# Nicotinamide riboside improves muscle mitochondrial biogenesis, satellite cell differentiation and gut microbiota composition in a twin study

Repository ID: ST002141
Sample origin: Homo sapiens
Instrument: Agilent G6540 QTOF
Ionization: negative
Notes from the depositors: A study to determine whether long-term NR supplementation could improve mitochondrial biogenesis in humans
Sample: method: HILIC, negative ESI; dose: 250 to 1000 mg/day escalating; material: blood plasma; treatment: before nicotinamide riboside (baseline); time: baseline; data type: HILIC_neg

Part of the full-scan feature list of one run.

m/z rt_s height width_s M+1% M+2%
795.004 718 1.3e3 67 - -
484.998 718 1.3e3 9 - -
322.993 720 1.3e3 31 - -
665.002 721 1.2e3 11 - -
597.001 721 1.5e3 7 - -
396.994 721 1.3e3 23 - -
500.993 722 1.2e3 20 - -
583.000 723 1.2e3 52 - -
494.994 723 1.2e3 20 - -
468.991 724 1.3e3 12 - -
368.986 724 1.2e3 6 - -
380.993 725 1.3e3 9 - -
378.994 726 1.4e3 22 - -
392.988 726 1.4e3 4 - -
582.994 726 1.3e3 12 - -
560.999 726 1.4e3 4 - -
685.000 726 1.4e3 56 - -
586.999 727 1.2e3 12 - -
352.992 728 1.2e3 12 - -
394.987 728 1.3e3 9 - -
655.000 728 1.2e3 55 - -
456.999 729 1.2e3 5 - -
318.984 729 1.2e3 7 - -
374.992 731 1.8e3 66 - -
388.993 732 1.3e3 9 - -
450.994 732 1.3e3 37 - -
424.991 732 1.2e3 22 - -
402.994 732 1.2e3 18 - -
350.994 733 1.4e3 4 - -
336.990 733 1.3e3 34 - -
456.992 733 1.2e3 9 - -
354.989 734 1.3e3 3 - -
599.004 734 1.2e3 9 - -
556.999 737 1.2e3 14 - -
645.000 737 1.2e3 10 - -
505.002 738 1.3e3 5 - -
318.987 739 1.6e3 22 - -
426.991 739 1.3e3 16 - -
643.002 739 1.2e3 15 - -
410.990 739 1.2e3 3 - -
391.001 743 1.5e3 6 - -
480.994 745 1.3e3 5 - -
